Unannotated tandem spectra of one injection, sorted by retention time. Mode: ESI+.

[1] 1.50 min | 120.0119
88.024 / 36%; 96.991 / 20%; 106.034 / 43%; 107.993 / 33%; 115.002 / 21%; 120.013 / 100%

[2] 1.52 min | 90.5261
79.018 / 35%; 79.513 / 19%; 88.025 / 100%; 90.523 / 18%

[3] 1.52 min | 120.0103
88.026 / 36%; 97.025 / 25%; 100.043 / 26%; 101.947 / 22%; 102.968 / 31%; 106.034 / 37%; 120.011 / 100%

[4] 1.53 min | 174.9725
106.991 / 35%; 108.009 / 18%; 114.091 / 38%; 115.960 / 39%; 116.934 / 41%; 124.996 / 15%; 127.890 / 19%; 135.047 / 32%; 136.071 / 38%; 140.963 / 34%; 152.999 / 35%; 153.041 / 20%; 155.966 / 43%; 156.117 / 36%; 156.963 / 43%; 158.001 / 100%; 158.022 / 34%; 158.893 / 35%; 158.979 / 36%; 159.046 / 35%; 174.970 / 65%

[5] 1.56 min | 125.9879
84.960 / 100%; 86.059 / 42%; 99.080 / 31%; 103.973 / 33%; 104.998 / 5%; 111.102 / 35%; 115.032 / 45%; 122.996 / 42%

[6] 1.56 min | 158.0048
97.967 / 24%; 98.975 / 47%; 106.990 / 84%; 121.027 / 37%; 124.973 / 37%; 125.020 / 44%; 130.015 / 40%; 133.978 / 100%; 134.975 / 39%; 138.024 / 17%; 138.962 / 34%; 139.968 / 45%; 142.987 / 42%; 148.056 / 50%; 149.893 / 20%; 158.001 / 40%

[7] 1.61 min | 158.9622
97.971 / 38%; 106.993 / 35%; 116.977 / 44%; 128.955 / 100%; 136.977 / 35%; 141.958 / 61%

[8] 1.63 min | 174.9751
97.992 / 49%; 101.953 / 32%; 106.990 / 61%; 107.966 / 55%; 110.007 / 63%; 114.091 / 49%; 126.955 / 14%; 128.951 / 33%; 135.052 / 47%; 138.962 / 41%; 141.956 / 27%; 157.999 / 100%; 158.019 / 36%; 165.010 / 45%; 165.028 / 52%

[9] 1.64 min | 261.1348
91.052 / 27%; 132.098 / 26%; 181.943 / 16%; 196.924 / 17%; 199.046 / 11%; 224.188 / 19%; 243.124 / 15%; 261.134 / 100%

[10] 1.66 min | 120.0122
78.984 / 35%; 96.995 / 28%; 99.033 / 31%; 120.014 / 100%

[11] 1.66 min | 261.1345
132.112 / 32%; 134.939 / 30%; 198.956 / 28%; 199.026 / 24%; 236.941 / 23%; 244.946 / 20%; 245.104 / 35%; 250.968 / 35%; 261.134 / 100%

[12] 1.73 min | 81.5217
79.019 / 100%; 79.127 / 16%

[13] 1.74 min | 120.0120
74.915 / 13%; 78.982 / 27%; 97.003 / 18%; 102.970 / 8%; 120.013 / 100%

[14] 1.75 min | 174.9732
106.988 / 33%; 114.091 / 40%; 133.090 / 33%; 151.033 / 30%; 156.960 / 32%; 157.959 / 27%; 157.997 / 37%; 158.963 / 29%; 170.964 / 31%; 174.976 / 100%

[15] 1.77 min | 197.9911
84.958 / 60%; 85.955 / 12%; 116.977 / 40%; 120.051 / 25%; 120.953 / 35%; 152.948 / 11%; 155.142 / 29%; 156.966 / 40%; 157.998 / 34%; 174.972 / 100%; 176.020 / 22%; 180.943 / 26%; 181.954 / 45%; 183.896 / 37%; 187.122 / 48%; 188.021 / 25%; 192.990 / 59%

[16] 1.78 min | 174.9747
106.990 / 76%; 116.951 / 60%; 116.975 / 100%; 130.040 / 64%; 152.962 / 35%; 155.971 / 33%; 156.963 / 44%; 157.085 / 37%; 158.001 / 49%; 158.971 / 72%; 173.075 / 19%

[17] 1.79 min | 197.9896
85.049 / 36%; 106.988 / 29%; 123.038 / 30%; 128.019 / 70%; 133.954 / 38%; 135.941 / 30%; 141.821 / 9%; 153.039 / 28%; 156.962 / 42%; 156.998 / 16%; 157.999 / 34%; 159.008 / 40%; 165.020 / 18%; 170.014 / 31%; 174.977 / 100%; 175.967 / 22%; 176.007 / 10%; 176.977 / 30%; 177.838 / 14%; 179.148 / 33%; 179.204 / 14%; 180.953 / 36%; 181.978 / 31%; 184.965 / 27%; 193.990 / 34%; 194.992 / 35%

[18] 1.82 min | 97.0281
96.996 / 100%; 97.014 / 34%; 97.028 / 29%

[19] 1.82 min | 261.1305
132.107 / 22%; 133.103 / 22%; 152.950 / 18%; 180.938 / 25%; 214.000 / 15%; 216.975 / 26%; 220.939 / 9%; 236.001 / 20%; 236.937 / 19%; 248.855 / 22%; 249.125 / 5%; 261.130 / 100%

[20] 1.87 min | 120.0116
79.019 / 23%; 79.983 / 22%; 96.994 / 40%; 97.028 / 20%; 120.012 / 100%

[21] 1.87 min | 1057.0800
114.106 / 32%; 132.119 / 33%; 135.049 / 34%; 136.031 / 32%; 527.381 / 5%; 631.830 / 10%; 711.281 / 22%; 716.589 / 24%; 729.897 / 19%; 805.220 / 31%; 823.615 / 30%; 915.069 / 17%; 915.171 / 27%; 922.007 / 22%; 932.199 / 7%; 935.116 / 30%; 943.991 / 100%; 944.988 / 23%; 946.242 / 21%; 969.503 / 26%; 979.655 / 19%; 1000.532 / 10%; 1039.955 / 20%

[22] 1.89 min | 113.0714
86.059 / 100%; 87.008 / 34%; 88.022 / 34%; 89.924 / 34%; 113.070 / 94%

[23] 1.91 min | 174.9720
95.073 / 36%; 97.992 / 19%; 124.998 / 29%; 156.958 / 29%; 158.004 / 23%; 174.973 / 100%

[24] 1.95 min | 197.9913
89.939 / 18%; 97.994 / 49%; 109.934 / 21%; 128.956 / 31%; 130.948 / 19%; 155.102 / 14%; 156.963 / 23%; 157.023 / 32%; 158.958 / 27%; 174.973 / 100%; 175.022 / 5%; 175.980 / 33%; 176.012 / 26%; 176.973 / 45%; 180.003 / 28%; 180.986 / 34%; 189.108 / 40%; 194.995 / 53%; 197.991 / 28%

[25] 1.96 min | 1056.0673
115.115 / 34%; 132.119 / 51%; 135.049 / 35%; 136.071 / 26%; 140.064 / 40%; 618.963 / 14%; 669.366 / 32%; 671.024 / 34%; 688.326 / 31%; 758.007 / 38%; 760.248 / 15%; 761.680 / 41%; 804.170 / 34%; 855.313 / 29%; 901.129 / 22%; 922.031 / 21%; 943.984 / 100%; 945.017 / 31%; 945.692 / 8%; 946.567 / 22%; 966.447 / 21%

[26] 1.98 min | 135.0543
97.994 / 8%; 103.029 / 17%; 115.936 / 15%; 115.970 / 21%; 116.092 / 6%; 135.052 / 100%

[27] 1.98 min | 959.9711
115.036 / 32%; 179.060 / 19%; 419.361 / 15%; 442.479 / 28%; 683.020 / 32%; 765.863 / 22%; 845.332 / 25%; 851.484 / 19%; 858.644 / 12%; 949.133 / 12%; 958.007 / 14%; 959.968 / 100%

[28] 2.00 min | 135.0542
106.962 / 13%; 106.993 / 19%; 135.053 / 100%

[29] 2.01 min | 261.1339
124.112 / 37%; 142.986 / 52%; 189.075 / 44%; 200.043 / 34%; 202.102 / 9%; 205.139 / 32%; 218.119 / 48%; 220.934 / 11%; 221.126 / 24%; 233.041 / 20%; 234.940 / 18%; 238.938 / 40%; 240.036 / 23%; 254.950 / 26%; 261.132 / 100%

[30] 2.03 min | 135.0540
94.988 / 12%; 107.046 / 10%; 113.109 / 10%; 124.973 / 9%; 129.075 / 7%; 135.053 / 100%

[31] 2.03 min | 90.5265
79.017 / 25%; 80.015 / 26%; 88.022 / 100%; 89.017 / 21%

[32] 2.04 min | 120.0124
77.686 / 11%; 97.530 / 18%; 116.545 / 19%; 120.010 / 100%

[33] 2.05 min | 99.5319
79.018 / 33%; 82.020 / 37%; 85.023 / 42%; 87.004 / 35%; 88.022 / 100%; 91.029 / 25%; 97.024 / 36%

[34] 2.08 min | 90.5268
79.017 / 95%; 82.017 / 25%; 87.006 / 22%; 88.024 / 100%

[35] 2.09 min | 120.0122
78.982 / 34%; 84.961 / 28%; 96.993 / 94%; 101.945 / 27%; 120.011 / 100%

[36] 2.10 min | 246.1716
100.037 / 14%; 135.054 / 38%; 136.075 / 18%; 144.104 / 17%; 174.089 / 24%; 176.937 / 22%; 187.100 / 29%; 187.223 / 7%; 188.092 / 14%; 198.140 / 24%; 202.025 / 19%; 202.096 / 12%; 232.910 / 16%; 246.170 / 100%

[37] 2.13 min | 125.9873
84.967 / 97%; 112.124 / 63%; 118.009 / 76%; 124.039 / 100%

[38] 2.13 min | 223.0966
135.056 / 29%; 159.970 / 60%; 161.903 / 19%; 182.993 / 31%; 185.011 / 30%; 198.140 / 27%; 198.947 / 14%; 207.146 / 20%; 210.007 / 6%; 210.145 / 34%; 219.151 / 28%; 223.095 / 100%

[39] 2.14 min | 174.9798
106.992 / 35%; 124.942 / 48%; 125.027 / 56%; 148.036 / 25%; 156.958 / 19%; 158.003 / 100%; 158.968 / 31%; 172.040 / 54%

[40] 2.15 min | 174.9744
106.986 / 22%; 107.970 / 47%; 108.885 / 11%; 111.079 / 29%; 112.881 / 5%; 125.004 / 40%; 133.012 / 38%; 151.079 / 44%; 157.999 / 44%; 174.971 / 100%

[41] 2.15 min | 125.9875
84.961 / 100%; 102.968 / 35%; 103.029 / 35%; 104.852 / 25%; 115.034 / 43%

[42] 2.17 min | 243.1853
79.095 / 32%; 121.067 / 27%; 130.085 / 25%; 137.966 / 43%; 178.996 / 23%; 183.104 / 29%; 187.087 / 27%; 197.025 / 25%; 207.965 / 27%; 212.154 / 36%; 214.081 / 17%; 219.066 / 41%; 222.144 / 34%; 230.117 / 21%; 233.141 / 4%; 243.181 / 100%

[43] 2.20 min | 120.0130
78.985 / 20%; 84.961 / 17%; 96.991 / 14%; 97.026 / 21%; 104.012 / 17%; 120.011 / 100%

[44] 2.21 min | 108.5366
87.943 / 100%; 97.030 / 42%; 102.976 / 52%

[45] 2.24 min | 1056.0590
132.112 / 35%; 133.108 / 26%; 135.049 / 66%; 136.075 / 33%; 181.091 / 21%; 196.107 / 25%; 235.092 / 42%; 280.222 / 26%; 313.063 / 30%; 559.094 / 23%; 716.765 / 19%; 724.780 / 38%; 725.674 / 41%; 743.842 / 25%; 744.601 / 34%; 786.273 / 36%; 790.003 / 16%; 807.874 / 22%; 810.941 / 24%; 899.535 / 29%; 903.823 / 32%; 931.518 / 24%; 943.995 / 100%; 944.042 / 32%; 944.383 / 18%; 944.993 / 20%; 957.440 / 29%; 1049.513 / 19%

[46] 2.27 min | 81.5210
79.018 / 100%

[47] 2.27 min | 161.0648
84.098 / 4%; 101.949 / 24%; 116.000 / 31%; 137.987 / 24%; 139.049 / 38%; 143.070 / 26%; 143.995 / 24%; 161.064 / 100%

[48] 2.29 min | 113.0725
86.063 / 86%; 113.072 / 100%

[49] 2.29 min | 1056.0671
129.050 / 62%; 132.113 / 39%; 135.047 / 33%; 136.068 / 34%; 137.075 / 43%; 137.989 / 26%; 143.184 / 12%; 433.037 / 22%; 466.029 / 45%; 502.828 / 26%; 598.765 / 5%; 638.070 / 24%; 655.968 / 25%; 705.205 / 30%; 716.877 / 26%; 725.016 / 29%; 747.177 / 30%; 774.280 / 10%; 779.074 / 33%; 796.844 / 38%; 808.469 / 5%; 884.927 / 12%; 892.867 / 31%; 896.919 / 22%; 909.777 / 15%; 943.995 / 100%; 944.616 / 15%; 945.001 / 25%

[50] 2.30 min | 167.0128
84.958 / 100%; 90.077 / 59%; 121.027 / 31%; 125.025 / 12%; 125.986 / 54%; 127.045 / 33%; 140.079 / 48%; 143.958 / 40%; 144.000 / 61%; 155.060 / 28%; 156.090 / 35%; 162.003 / 24%; 163.016 / 32%

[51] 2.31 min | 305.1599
136.078 / 5%; 139.035 / 5%; 162.085 / 5%; 187.005 / 6%; 234.927 / 5%; 245.889 / 3%; 245.914 / 7%; 252.116 / 6%; 261.138 / 6%; 264.181 / 5%; 265.035 / 4%; 276.936 / 4%; 281.916 / 4%; 295.185 / 5%; 299.090 / 8%; 302.789 / 3%; 305.157 / 100%

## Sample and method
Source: Homo sapiens
MS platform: maXis
Sample: material: hand skin swab; method: C18 reverse phase, ESI positive, maXis; extract: ethanol-water (1:1); clinical group: healthy
Dataset: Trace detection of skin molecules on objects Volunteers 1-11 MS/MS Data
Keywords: proteomics
